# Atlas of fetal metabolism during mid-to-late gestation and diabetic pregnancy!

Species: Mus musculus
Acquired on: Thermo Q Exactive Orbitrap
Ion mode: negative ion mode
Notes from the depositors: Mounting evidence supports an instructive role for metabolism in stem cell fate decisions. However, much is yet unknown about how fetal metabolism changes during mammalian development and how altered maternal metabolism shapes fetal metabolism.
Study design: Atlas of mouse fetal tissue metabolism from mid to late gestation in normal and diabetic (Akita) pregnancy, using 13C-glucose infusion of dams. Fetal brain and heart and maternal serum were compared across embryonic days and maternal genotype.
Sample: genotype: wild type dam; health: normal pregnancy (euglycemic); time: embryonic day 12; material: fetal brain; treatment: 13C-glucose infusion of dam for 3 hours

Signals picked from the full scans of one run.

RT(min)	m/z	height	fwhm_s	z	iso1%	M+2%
6.61	72.9914	2.2e4	95	-	-	-
6.61	259.0576	2.2e4	13	-	-	-
6.61	196.0380	2.0e4	16	-	-	-
6.61	129.0344	1.9e4	32	-	-	-
6.66	161.0073	1.9e5	32	-	-	-
6.66	286.9103	1.7e5	29	-	-	-
6.66	164.8342	1.4e5	19	-	-	-
6.66	201.8002	1.3e5	19	-	-	-
6.66	250.0916	1.2e5	23	-	-	-
6.66	256.1118	1.2e5	19	-	-	-
6.66	280.1021	9.5e4	23	1	32	22
6.66	257.8175	8.9e4	13	-	-	-
6.66	255.8206	8.8e4	22	-	-	-
6.66	214.9947	7.6e4	32	-	-	-
6.66	286.1223	7.5e4	19	-	-	-
6.66	253.1017	7.5e4	23	-	-	-
6.66	193.8136	6.7e4	16	-	-	-
6.66	572.0764	6.5e4	23	-	-	-
6.66	179.8401	6.0e4	19	-	-	-
6.66	177.8429	5.4e4	16	-	-	-
6.66	251.0950	5.3e4	19	-	-	-
6.66	325.0926	5.1e4	23	-	-	-
6.66	364.9826	5.1e4	26	-	-	-
6.66	232.9229	4.3e4	29	-	-	-
6.66	252.0983	4.1e4	19	-	-	-
6.66	259.1219	4.0e4	16	-	-	-
6.66	390.9792	3.3e4	22	-	-	-
6.66	168.8344	3.3e4	35	-	-	-
6.66	269.0134	3.0e4	29	-	-	-
6.66	292.0884	2.8e4	13	-	-	-
6.66	254.1054	2.3e4	13	-	-	-
6.66	293.9955	2.3e4	19	-	-	-
6.66	417.1771	2.2e4	19	-	-	-
6.66	212.9266	2.1e4	16	-	-	-
6.66	289.0681	2.1e4	13	-	-	-
6.71	223.0668	1.6e5	22	-	-	-
6.71	299.9909	1.5e5	19	-	-	-
6.71	209.9324	9.7e4	29	-	-	-
6.71	262.9943	7.7e4	19	-	-	-
6.71	260.9964	7.5e4	19	-	-	-
6.71	326.0627	7.3e4	19	-	-	-
6.71	288.9074	7.3e4	26	-	-	-
6.71	346.0055	7.1e4	22	-	-	-
6.71	96.9575	6.0e4	26	-	-	-
6.71	225.0638	5.9e4	22	-	-	-
6.71	301.9878	5.5e4	16	-	-	-
6.71	453.1194	4.5e4	16	-	-	-
6.71	332.0730	4.0e4	19	-	-	-
6.71	242.0744	3.8e4	19	-	-	-
6.71	286.0684	3.6e4	16	-	-	-
6.71	180.9893	3.2e4	23	-	-	-
6.71	358.1236	3.1e4	26	-	-	-
6.71	132.0647	1.8e4	13	-	-	-
6.71	190.9886	1.7e4	19	-	-	-
6.77	308.0970	2.1e5	19	1	18	-
6.77	144.0045	1.2e5	32	-	-	-
6.77	189.0863	1.1e5	16	-	-	-
6.77	290.0868	9.4e4	22	-	-	-
6.77	187.0901	6.7e4	22	-	-	-
6.77	176.0546	6.6e4	26	-	-	-
6.77	178.0048	5.4e4	13	-	-	-
6.77	372.9684	4.7e4	29	-	-	-
6.77	244.0214	4.6e4	26	-	-	-
6.77	228.0263	4.6e4	16	-	-	-
6.77	263.0870	4.4e4	16	-	-	-
6.77	418.1095	4.1e4	22	-	-	-
6.77	224.0111	4.0e4	16	-	-	-
6.77	423.9825	3.7e4	19	-	-	-
6.77	220.0566	3.7e4	16	-	-	-
6.77	311.1066	3.1e4	13	-	-	-
6.77	381.0289	3.1e4	16	-	-	-
6.77	285.0438	3.1e4	16	-	-	-
6.77	247.0489	2.9e4	13	-	-	-
6.77	185.0105	2.9e4	19	-	-	-
6.77	174.0107	2.7e4	38	-	-	-
6.77	184.9525	2.4e4	83	-	-	-
6.77	287.9098	2.1e4	23	-	-	-
6.77	179.0177	2.1e4	19	-	-	-
6.77	201.0153	1.7e4	16	-	-	-
6.82	176.0078	1.5e5	16	-	-	-
6.82	288.1185	1.3e5	19	-	-	-
6.82	369.0140	1.0e5	16	1	15	-
6.82	292.0146	7.5e4	13	-	-	-
6.82	395.0101	7.2e4	16	-	-	-
6.82	74.0231	4.8e4	25	-	-	-
6.82	216.0494	4.6e4	22	-	-	-
6.82	182.0206	4.4e4	16	-	-	-
6.82	247.0388	4.1e4	32	-	-	-
6.82	274.1759	4.0e4	22	-	-	-
6.82	72.0074	3.9e4	16	-	-	-
6.82	321.0473	3.7e4	19	-	-	-
6.82	319.0016	3.5e4	16	-	-	-
6.82	249.0555	3.1e4	26	-	-	-
6.82	226.9554	2.7e4	35	-	-	-
6.82	219.0600	1.5e4	19	-	-	-
6.88	181.9642	1.7e5	13	-	-	-
6.88	391.1071	1.3e5	13	-	-	-
6.88	376.9997	1.2e5	19	-	-	-
6.88	385.1136	8.3e4	16	-	-	-
6.88	201.0694	7.0e4	40	-	-	-
6.88	229.0813	5.2e4	31	-	-	-
6.88	256.0481	5.1e4	38	-	-	-
6.88	177.0388	4.3e4	25	-	-	-
6.88	376.0035	3.7e4	13	-	-	-
6.88	118.0631	3.5e4	19	-	-	-
6.88	322.0944	3.5e4	35	-	-	-
6.88	401.0546	3.2e4	25	-	-	-
6.88	377.1280	3.1e4	13	-	-	-
6.88	431.1018	3.0e4	16	-	-	-
6.88	331.0699	2.5e4	19	-	-	-
6.93	299.0229	1.9e5	25	-	-	-
6.93	282.0498	1.4e5	13	-	-	-
6.93	310.0763	1.2e5	19	-	-	-
6.93	195.0797	1.2e5	62	-	-	-
6.93	239.0757	1.1e5	28	-	-	-
6.93	435.1329	1.1e5	16	-	-	-
6.93	399.0926	1.1e5	16	-	-	-
6.93	195.0586	7.1e4	28	-	-	-
6.93	272.9984	6.6e4	43	-	-	-
6.93	443.1187	6.0e4	13	-	-	-
6.93	286.9763	5.7e4	28	-	-	-
6.93	302.0712	3.5e4	13	-	-	-
6.93	148.0314	3.3e4	35	-	-	-
6.93	195.0307	3.3e4	16	-	-	-
6.93	339.0719	3.1e4	19	-	-	-
6.93	327.0846	3.0e4	44	-	-	-
6.93	375.1125	2.8e4	16	-	-	-
6.93	221.0654	2.1e4	13	-	-	-
6.98	320.0636	1.6e5	40	-	-	-
6.98	521.0304	1.4e5	12	-	-	-
6.98	646.0444	8.6e4	12	-	-	-
6.98	306.0846	7.6e4	16	-	-	-
6.98	159.0644	7.4e4	34	-	-	-
6.98	198.0058	4.0e4	22	-	-	-
6.98	317.0640	3.4e4	13	-	-	-
6.98	190.5325	2.9e4	22	-	-	-
6.98	137.0253	2.2e4	19	-	-	-
7.03	182.9548	8.0e4	120	-	-	-
7.03	231.0971	7.9e4	28	-	-	-
7.03	771.0582	5.9e4	12	-	-	-
7.03	155.0079	4.3e4	31	-	-	-
7.09	999.1042	1.6e5	15	-	-	-
7.09	123.9829	1.1e5	21	-	-	-
7.09	249.0607	1.1e5	27	-	-	-
7.09	222.0602	7.8e4	19	-	-	-
7.09	314.0171	6.3e4	31	-	-	-
7.09	881.1616	5.4e4	15	-	-	-
7.09	292.0711	5.1e4	12	-	-	-
7.09	197.9737	4.8e4	34	-	-	-
7.14	248.9769	2.0e5	21	-	-	-
7.14	249.0312	1.4e5	18	-	-	-
7.14	756.1504	1.0e5	15	-	-	-
7.14	168.0413	9.9e4	31	-	-	-
7.14	343.0797	9.7e4	27	-	-	-
7.14	207.9881	8.5e4	24	-	-	-
7.14	128.0058	7.0e4	18	-	-	-
7.14	270.0274	6.2e4	18	-	-	-
7.14	149.9848	5.2e4	18	-	-	-
7.14	376.0297	3.9e4	15	-	-	-
7.14	205.0336	3.9e4	16	-	-	-
7.14	170.9804	3.6e4	12	-	-	-
7.14	171.0291	2.9e4	15	-	-	-
7.19	631.1369	2.3e5	18	-	-	-
7.19	310.0893	2.2e5	18	-	-	-
7.19	250.0191	2.1e5	15	-	-	-
7.19	226.0469	1.1e5	24	-	-	-
7.19	299.0995	9.9e4	24	-	-	-
7.19	106.9789	9.2e4	21	-	-	-
7.19	404.1108	7.4e4	18	-	-	-
7.19	242.0782	7.2e4	21	-	-	-
7.19	81.9511	7.1e4	18	-	-	-
7.19	152.9940	7.0e4	21	-	-	-
7.19	321.1035	5.7e4	21	-	-	-
7.19	119.9742	5.5e4	18	-	-	-
7.19	128.0004	5.3e4	18	-	-	-
7.19	254.0325	4.6e4	37	-	-	-
7.19	78.9570	4.1e4	21	-	-	-
7.24	315.0484	1.2e5	28	-	-	-
7.24	880.1451	1.2e5	15	-	-	-
7.24	167.9955	9.5e4	21	-	-	-
7.24	334.0431	7.2e4	28	-	-	-
7.24	381.0288	4.3e4	22	-	-	-
7.24	272.0431	4.3e4	24	-	-	-
7.24	329.1221	4.2e4	62	-	-	-
7.24	126.9981	3.5e4	15	-	-	-
7.24	361.0902	2.8e4	15	-	-	-
7.28	270.0750	1.9e5	28	1	26	16
7.28	755.1310	1.6e5	18	-	-	-
7.28	278.9969	1.1e5	28	-	-	-
7.28	299.0304	1.1e5	28	-	-	-
7.28	88.0470	1.0e5	25	-	-	-
7.28	113.0225	8.5e4	46	-	-	-
7.28	912.1255	7.7e4	22	-	-	-
7.28	886.2003	7.0e4	18	-	-	-
7.28	88.0609	6.0e4	22	-	-	-
7.28	330.0746	5.4e4	34	-	-	-
7.28	94.9891	2.5e4	410	-	-	-
7.33	261.1301	1.9e5	15	-	-	-
7.33	255.0753	1.8e5	18	-	-	-
7.33	386.1444	1.8e5	22	-	-	-
7.33	174.9619	1.7e5	22	-	-	-
7.33	99.0070	1.6e5	72	-	-	-
7.33	175.0854	1.6e5	31	-	-	-
7.33	142.9967	1.5e5	47	-	-	-
7.33	636.1719	1.5e5	19	-	-	-
7.33	112.9862	1.3e5	22	-	-	-
7.33	363.0717	1.0e5	25	1	37	-
7.33	131.0572	9.2e4	22	-	-	-
7.33	380.0892	8.7e4	22	-	-	-
7.33	369.0917	8.5e4	25	-	-	-
7.33	182.9535	6.4e4	16	-	-	-
7.33	262.0553	6.2e4	28	-	-	-
7.33	125.0337	4.9e4	28	-	-	-
7.33	173.9897	4.3e4	31	-	-	-
7.33	382.0606	4.0e4	16	-	-	-
7.33	429.1489	4.0e4	19	-	-	-
7.39	383.0443	2.0e5	31	1	13	-
7.39	365.0340	1.7e5	22	-	-	-
7.39	793.1669	1.6e5	16	1	23	-
7.39	152.0422	1.3e5	19	-	-	-
7.39	88.0477	1.3e5	19	-	-	-
7.39	471.0674	1.2e5	25	-	-	-
7.39	277.0572	1.2e5	25	-	-	-
7.39	349.0393	1.2e5	19	-	-	-
7.39	102.0179	1.1e5	31	-	-	-
7.39	241.0102	1.0e5	28	-	-	-
7.39	130.0761	1.0e5	19	-	-	-
7.39	238.0187	9.7e4	25	-	-	-
7.39	125.0161	9.6e4	19	-	-	-
7.39	145.0488	9.6e4	61	-	-	-
7.39	236.0031	9.0e4	28	-	-	-
7.39	253.0005	9.0e4	28	-	-	-
7.39	228.0794	8.8e4	22	-	-	-
7.39	375.0351	7.7e4	31	-	-	-
7.39	173.0436	6.9e4	67	-	-	-
7.39	145.0650	6.7e4	16	-	-	-
7.39	761.1853	6.6e4	19	-	-	-
7.39	349.0639	5.4e4	19	-	-	-
7.39	341.1479	5.4e4	25	-	-	-
7.39	432.1259	4.8e4	22	-	-	-
7.39	311.0603	4.6e4	22	-	-	-
7.39	270.0638	4.5e4	12	-	-	-
7.39	310.1237	4.3e4	19	-	-	-
7.39	276.1297	3.9e4	13	-	-	-
7.39	309.1074	3.7e4	22	-	-	-
7.39	256.0592	3.2e4	16	-	-	-
7.39	73.6790	3.1e4	19	-	-	-
7.39	117.0538	3.0e4	75	-	-	-
7.39	278.0006	2.3e4	19	-	-	-
7.44	337.0869	1.9e5	22	-	-	-
7.44	350.0470	1.7e5	22	-	-	-
7.44	149.0733	1.2e5	25	-	-	-
7.44	73.5676	1.1e5	22	-	-	-
7.44	175.0540	1.1e5	25	-	-	-
7.44	319.0765	1.0e5	22	-	-	-
7.44	121.0390	1.0e5	31	-	-	-
7.44	378.0701	9.7e4	28	-	-	-
7.44	146.0568	9.2e4	49	-	-	-
7.44	323.0711	8.8e4	19	-	-	-
7.44	175.0825	7.0e4	25	-	-	-
7.44	185.0744	4.7e4	34	-	-	-
7.44	150.0770	3.8e4	40	-	-	-
7.44	369.0648	3.3e4	19	-	-	-
7.44	253.0552	3.3e4	22	-	-	-
7.44	73.5666	3.3e4	22	-	-	-
7.44	94.9686	2.5e4	28	-	-	-
7.44	202.0706	2.3e4	16	-	-	-
7.49	113.0338	2.2e5	25	-	-	-
7.49	175.0002	2.0e5	22	-	-	-
7.49	341.0490	1.2e5	19	-	-	-
7.49	401.0547	8.0e4	28	-	-	-
7.49	167.0418	8.0e4	28	-	-	-
7.49	145.0552	7.3e4	13	-	-	-
7.49	279.0752	5.9e4	37	-	-	-
7.49	413.1539	5.6e4	25	-	-	-
7.49	182.9378	5.4e4	25	-	-	-
7.49	305.0610	5.4e4	16	-	-	-
7.49	399.0926	4.6e4	25	-	-	-
7.49	122.0311	4.0e4	59	-	-	-
7.49	242.0961	3.7e4	19	-	-	-
7.49	266.0867	2.9e4	16	-	-	-
7.49	389.1186	2.6e4	19	-	-	-
7.55	471.1020	1.6e5	19	-	-	-
7.55	182.9876	9.9e4	77	-	-	-
7.55	292.0571	7.9e4	19	-	-	-
7.55	321.1283	7.0e4	22	-	-	-
7.55	196.0269	6.7e4	25	-	-	-
7.55	365.1332	6.4e4	22	-	-	-
7.55	356.9740	6.2e4	13	-	-	-
7.55	411.0722	4.8e4	13	-	-	-
7.55	236.0759	4.6e4	40	-	-	-
7.55	191.0545	3.2e4	49	-	-	-
7.55	182.9739	2.8e4	28	-	-	-
7.55	116.0051	2.4e4	13	-	-	-
7.60	221.0752	2.2e5	22	-	-	-
7.60	220.0719	1.9e5	22	-	-	-
7.60	219.0685	1.6e5	22	-	-	-
7.60	188.1021	8.9e4	19	-	-	-
7.60	222.0789	6.8e4	19	-	-	-
7.60	223.0820	6.4e4	19	-	-	-
7.60	183.0282	6.1e4	147	-	-	-
7.60	417.0922	4.2e4	15	-	-	-
7.60	394.0968	3.9e4	13	-	-	-
7.65	322.0760	1.7e5	15	-	-	-
7.65	340.0772	1.7e5	18	-	-	-
7.65	293.0409	9.7e4	15	-	-	-
7.65	339.0614	9.1e4	18	-	-	-
7.65	324.0826	7.7e4	12	-	-	-
7.65	390.0783	7.5e4	15	-	-	-
7.65	328.1260	7.2e4	18	-	-	-
7.65	294.0737	6.1e4	24	-	-	-
7.65	217.0812	5.9e4	18	-	-	-
7.65	324.0918	4.7e4	24	-	-	-
7.65	273.0658	4.7e4	12	-	-	-
7.65	272.0627	4.0e4	12	-	-	-
7.65	171.0757	2.9e4	117	-	-	-
7.70	152.5327	1.8e5	28	-	-	-
7.70	263.0077	1.8e5	21	-	-	-
7.70	147.0411	1.7e5	9	-	-	-
7.70	264.1074	1.6e5	21	-	-	-
7.70	307.1129	1.5e5	24	-	-	-
7.70	444.1694	1.4e5	21	1	22	-
7.70	291.0754	1.3e5	24	-	-	-
7.70	271.0590	1.1e5	18	-	-	-
7.70	313.1265	1.1e5	24	-	-	-
7.70	130.9991	9.6e4	24	-	-	-
7.70	168.0226	7.3e4	24	-	-	-
7.70	341.0808	7.2e4	12	-	-	-
7.70	182.8965	6.2e4	99	-	-	-
7.70	454.1237	6.1e4	21	-	-	-
7.70	522.1259	5.9e4	12	-	-	-
7.70	276.1087	4.8e4	18	-	-	-
7.70	214.0792	4.7e4	21	-	-	-
7.70	170.0443	4.3e4	18	-	-	-
7.70	321.0638	4.1e4	21	-	-	-
7.70	322.0670	4.0e4	18	-	-	-
7.70	521.1286	3.2e4	12	-	-	-
7.70	456.1307	2.5e4	12	-	-	-
7.75	145.9965	2.2e5	12	-	-	-
7.75	148.0320	2.2e5	15	-	-	-
7.75	119.0331	1.4e5	84	-	-	-
7.75	341.1068	1.3e5	21	-	-	-
7.75	489.1395	1.2e5	21	-	-	-
7.75	166.0160	1.1e5	24	-	-	-
7.75	148.0024	1.0e5	27	-	-	-
7.75	146.9996	8.2e4	27	-	-	-
7.75	193.0337	6.7e4	24	-	-	-
7.75	292.0659	6.7e4	27	-	-	-
7.75	315.0790	6.3e4	27	-	-	-
7.75	192.0683	5.8e4	24	-	-	-
7.75	302.0975	5.2e4	18	-	-	-
7.75	359.1660	4.6e4	15	-	-	-
7.75	278.0502	4.2e4	65	-	-	-
7.75	357.1318	4.2e4	30	-	-	-
7.75	316.0823	4.1e4	27	-	-	-
7.75	329.0285	3.5e4	18	-	-	-
7.75	272.0874	3.2e4	15	-	-	-
7.80	95.9600	2.0e5	12	1	14	-
7.80	96.9565	1.7e5	15	-	-	-
7.80	152.0002	1.6e5	21	-	-	-
7.80	148.0975	1.2e5	21	-	-	-
7.80	293.0974	1.1e5	21	-	-	-
7.80	182.9350	1.0e5	115	-	-	-
7.80	361.0995	9.7e4	18	1	38	-
7.80	200.0546	8.4e4	21	-	-	-
7.80	204.0497	8.3e4	24	-	-	-
7.80	147.0937	8.0e4	21	-	-	-
7.80	294.1005	7.0e4	21	-	-	-
7.80	282.0272	7.0e4	24	-	-	-
7.80	169.0292	6.5e4	37	-	-	-
7.80	637.1889	6.2e4	18	-	-	-
7.80	469.1230	6.2e4	21	-	-	-
7.80	475.1430	6.1e4	15	-	-	-
7.80	363.1060	5.5e4	15	-	-	-
7.80	297.1105	4.8e4	21	-	-	-
7.80	301.1135	4.3e4	24	-	-	-
7.80	217.0570	4.3e4	15	-	-	-
7.80	144.0648	3.7e4	40	-	-	-
7.80	164.9532	2.5e4	97	-	-	-
7.85	244.0155	2.2e5	28	-	-	-
7.85	168.0260	2.0e5	30	-	-	-
7.85	244.0680	2.0e5	18	-	-	-
7.85	244.1577	1.3e5	15	-	-	-
7.85	295.1037	1.2e5	21	-	-	-
7.85	154.0253	9.5e4	24	-	-	-
7.85	476.1621	9.3e4	21	-	-	-
7.85	296.1071	6.7e4	18	-	-	-
7.85	209.0679	6.5e4	21	-	-	-
7.85	107.0436	5.6e4	21	-	-	-
7.85	182.0295	5.6e4	21	-	-	-
7.85	167.0332	5.5e4	21	-	-	-
7.85	287.0995	5.1e4	18	-	-	-
7.85	177.0299	4.5e4	15	-	-	-
7.85	138.9783	4.2e4	21	-	-	-
7.85	480.1750	4.1e4	15	-	-	-
7.85	727.2290	3.5e4	12	-	-	-
7.85	202.0612	3.5e4	15	-	-	-
7.85	72.0074	3.2e4	27	-	-	-
7.85	189.0390	2.8e4	62	-	-	-
7.85	173.0801	2.4e4	84	-	-	-
